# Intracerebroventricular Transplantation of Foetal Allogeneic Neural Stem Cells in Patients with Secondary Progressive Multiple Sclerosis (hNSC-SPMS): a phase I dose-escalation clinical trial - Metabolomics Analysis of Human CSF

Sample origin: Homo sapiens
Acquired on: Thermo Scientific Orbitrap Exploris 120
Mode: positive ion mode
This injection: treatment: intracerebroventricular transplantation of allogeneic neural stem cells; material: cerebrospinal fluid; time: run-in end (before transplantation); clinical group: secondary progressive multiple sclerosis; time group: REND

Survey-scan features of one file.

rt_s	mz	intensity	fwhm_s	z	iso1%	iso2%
136	299.0618	5.7e5	1	-	-	-
136	337.1046	4.6e5	1	1	26	-
136	310.2353	4.1e5	1	-	-	-
136	281.0511	2.8e5	1	-	-	-
136	135.0030	2.8e5	1	-	-	-
136	307.2479	2.2e5	1	-	-	-
136	180.9898	1.9e5	1	-	-	-
136	198.1852	1.7e5	1	-	-	-
136	322.0778	1.7e5	1	-	-	-
136	390.9943	1.5e5	1	-	-	-
136	369.0124	1.4e5	1	-	-	-
136	339.0719	1.4e5	2	-	-	-
136	315.0931	1.2e5	1	-	-	-
136	186.9810	1.2e5	2	-	-	-
136	140.0683	1.2e5	6	-	-	-
136	324.2745	1.1e5	1	-	-	-
136	332.1196	1.0e5	1	-	-	-
136	336.2510	9.2e4	1	-	-	-
136	181.9882	9.1e4	1	-	-	-
136	300.0609	9.0e4	1	-	-	-
136	392.3137	8.9e4	3	-	-	-
136	352.3210	8.8e4	2	-	-	-
136	301.1387	8.6e4	1	-	-	-
136	138.9954	8.0e4	2	-	-	-
136	183.9856	6.2e4	2	-	-	-
136	458.9817	6.0e4	1	-	-	-
136	367.2456	7.9e5	3	1	17	-
136	338.0738	1.7e5	2	-	-	-
136	327.2531	1.6e5	3	1	19	-
136	373.2561	1.1e5	1	-	-	-
136	381.2612	8.7e4	2	-	-	-
136	217.1621	6.4e4	3	-	-	-
136	345.2636	5.5e4	2	-	-	-
136	362.2902	4.5e4	3	-	-	-
137	227.2005	3.1e5	1	-	-	-
137	180.0807	1.8e5	1	-	-	-
137	307.1880	1.7e5	2	-	-	-
137	252.1235	1.6e5	1	-	-	-
137	179.1542	1.6e5	2	-	-	-
137	433.0473	8.7e4	1	-	-	-
137	347.1829	8.2e4	1	-	-	-
137	259.1669	7.3e4	2	-	-	-
137	255.1566	7.1e4	1	-	-	-
137	285.2036	4.4e5	1	-	-	-
137	110.5219	4.1e5	6	-	-	-
137	130.5334	2.0e5	6	-	-	-
137	402.3578	1.6e5	4	-	-	-
137	90.0084	8.6e4	1	-	-	-
137	237.1850	6.2e4	2	-	-	-
137	415.0367	5.4e4	3	-	-	-
137	361.2326	4.9e5	1	-	-	-
137	299.2581	2.5e5	1	-	-	-
137	429.2200	2.4e5	1	-	-	-
137	214.1260	2.3e5	1	-	-	-
137	497.2077	1.3e5	1	-	-	-
137	281.2475	1.3e5	1	-	-	-
137	264.0354	5.7e5	1	2	28	-
137	391.0912	4.6e5	1	-	-	-
137	327.2143	4.4e5	1	1	16	-
137	113.0711	3.7e5	1	-	-	-
137	124.0871	3.3e5	1	-	-	-
137	83.0605	2.8e5	1	-	-	-
137	284.5486	2.6e5	1	-	-	-
137	270.9777	1.5e5	13	-	-	-
137	481.0607	1.5e5	1	-	-	-
137	435.0550	1.5e5	1	-	-	-
137	512.9981	9.2e4	1	-	-	-
137	845.1132	8.9e4	3	1	79	59
137	265.0336	7.3e4	1	-	-	-
137	840.1576	7.0e4	3	1	76	65
137	495.0219	5.4e4	1	-	-	-
137	210.1852	5.2e4	2	-	-	-
137	534.9801	4.8e4	1	-	-	-
137	322.2588	4.7e4	2	-	-	-
138	186.1852	6.1e5	1	-	-	-
138	294.2428	4.4e5	1	1	18	-
138	558.1349	3.6e5	1	-	-	-
138	195.1016	2.9e5	1	-	-	-
138	199.1693	2.2e5	1	-	-	-
138	523.0977	1.5e5	1	-	-	-
138	111.1170	1.1e5	1	-	-	-
138	429.0888	7.9e5	1	1	34	20
138	182.0093	5.5e5	1	-	-	-
138	350.3054	1.5e5	2	-	-	-
138	857.1860	1.5e5	3	1	54	58
138	398.2149	1.4e5	1	-	-	-
138	260.0182	7.3e4	1	-	-	-
138	152.9949	4.9e4	9	-	-	-
138	244.2271	2.6e5	1	-	-	-
138	299.0617	2.0e5	2	-	-	-
138	912.1978	1.7e5	5	1	86	66
138	355.0699	1.5e5	3	1	20	17
138	225.0429	1.4e5	1	-	-	-
138	852.2300	8.1e4	3	1	78	54
138	365.1934	6.2e4	1	-	-	-
138	163.9905	4.7e4	15	-	-	-
138	403.3612	4.7e4	4	-	-	-
138	482.1367	7.8e5	1	1	32	19
138	315.0931	2.1e5	1	-	-	-
138	509.0740	1.7e5	1	-	-	-
138	503.0659	7.0e4	2	-	-	-
138	90.0084	7.0e4	2	-	-	-
139	276.1595	5.6e5	1	-	-	-
139	347.1830	2.6e5	1	-	-	-
139	325.2010	2.4e5	1	-	-	-
139	304.8943	1.7e5	5	-	-	-
139	317.2088	1.2e5	1	-	-	-
139	324.3261	9.3e4	2	-	-	-
139	295.2270	7.2e4	1	-	-	-
139	291.1955	6.9e5	1	1	19	-
139	473.0400	1.9e5	1	1	35	17
139	451.0580	1.2e5	1	1	30	-
139	205.0171	1.2e5	7	-	-	-
139	917.1530	7.9e4	6	1	69	-
139	372.8817	7.2e4	5	-	-	-
139	253.1798	5.5e4	1	-	-	-
139	406.2929	1.7e5	2	1	25	-
139	427.0887	9.7e4	1	-	-	-
139	283.1877	5.1e4	3	-	-	-
140	644.1902	4.6e5	3	1	52	29
140	485.1128	4.2e5	1	1	31	-
140	289.1411	3.7e5	1	-	-	-
140	595.1373	1.8e5	3	-	-	-
140	186.1852	1.5e5	1	-	-	-
140	404.2772	1.4e5	2	-	-	-
140	650.1461	8.9e4	3	-	-	-
140	440.8693	8.6e4	5	-	-	-
140	99.0138	7.6e4	2	-	-	-
140	364.2846	7.3e4	1	-	-	-
140	304.2247	7.0e4	1	-	-	-
140	480.1574	6.7e4	1	-	-	-
140	597.1343	5.1e4	3	-	-	-
140	357.0493	2.4e5	1	-	-	-
140	359.2405	1.8e5	1	-	-	-
140	354.2851	1.2e5	1	-	-	-
140	368.3160	9.3e4	2	1	34	-
140	361.5581	5.4e4	3	2	57	-
140	358.0484	5.1e4	1	-	-	-
140	113.0711	6.5e5	2	-	-	-
140	124.0870	5.4e5	1	-	-	-
140	429.0888	5.1e5	1	1	27	19
140	371.2404	9.3e4	1	-	-	-
140	179.0927	6.9e4	1	-	-	-
140	382.0714	6.0e4	2	-	-	-
140	555.0795	5.2e4	1	-	-	-
140	671.1269	5.2e4	2	1	61	-
140	698.1125	4.6e4	3	-	-	-
140	649.1250	4.5e4	2	1	41	-
140	178.0685	4.8e5	1	-	-	-
140	407.1830	3.7e5	1	-	-	-
140	390.2980	3.6e5	5	1	23	-
140	649.1455	1.7e5	3	-	-	-
140	251.1278	1.2e5	1	-	-	-
140	717.1330	9.3e4	3	1	61	33
140	596.1377	8.8e4	3	-	-	-
140	709.0913	8.1e4	3	1	54	41
140	336.2510	8.1e4	2	-	-	-
140	651.1438	6.8e4	3	-	-	-
140	972.1644	5.0e4	4	1	71	-
141	332.3313	6.2e5	4	1	25	-
141	449.1640	3.0e5	1	-	-	-
141	319.2244	2.2e5	1	1	20	-
141	294.2639	1.8e5	1	-	-	-
141	171.0950	1.5e5	1	-	-	-
141	297.2425	9.2e4	1	-	-	-
141	121.9663	8.4e4	6	-	-	-
141	716.1936	5.4e4	3	1	59	53
141	90.0084	5.4e4	3	-	-	-
141	653.1247	4.8e4	3	1	60	-
141	255.1931	4.4e5	1	-	-	-
141	309.2061	4.2e5	1	-	-	-
141	442.2589	4.0e5	1	-	-	-
141	198.1852	3.6e5	1	-	-	-
141	397.2010	3.3e5	1	-	-	-
141	440.2433	1.7e5	2	-	-	-
141	263.1279	8.6e4	1	-	-	-
141	470.3691	4.9e4	2	-	-	-
141	83.0605	7.1e5	1	-	-	-
141	99.0555	5.2e5	3	-	-	-
141	87.0918	3.2e5	1	-	-	-
141	388.2823	2.3e5	1	1	30	-
141	101.0712	1.9e5	4	-	-	-
141	366.3003	9.6e4	1	-	-	-
141	197.1536	8.5e4	1	-	-	-
141	95.0605	8.4e4	3	-	-	-
141	320.2561	6.5e5	2	1	15	-
141	280.2635	4.6e5	2	1	23	-
141	610.1846	1.2e5	6	1	61	39
141	431.2980	1.1e5	1	-	-	-
141	928.2475	1.1e5	3	-	-	-
141	392.3136	8.1e4	5	1	33	-
142	209.1536	8.2e5	1	-	-	-
142	387.2718	3.1e5	1	-	-	-
142	393.2612	8.7e4	5	-	-	-
142	939.5964	8.0e4	3	1	67	26
142	382.3165	6.9e4	1	-	-	-
142	579.1059	6.2e4	3	1	60	-
142	556.8601	5.9e4	7	-	-	-
142	294.9390	4.7e5	14	-	-	-
142	243.1355	1.7e5	1	-	-	-
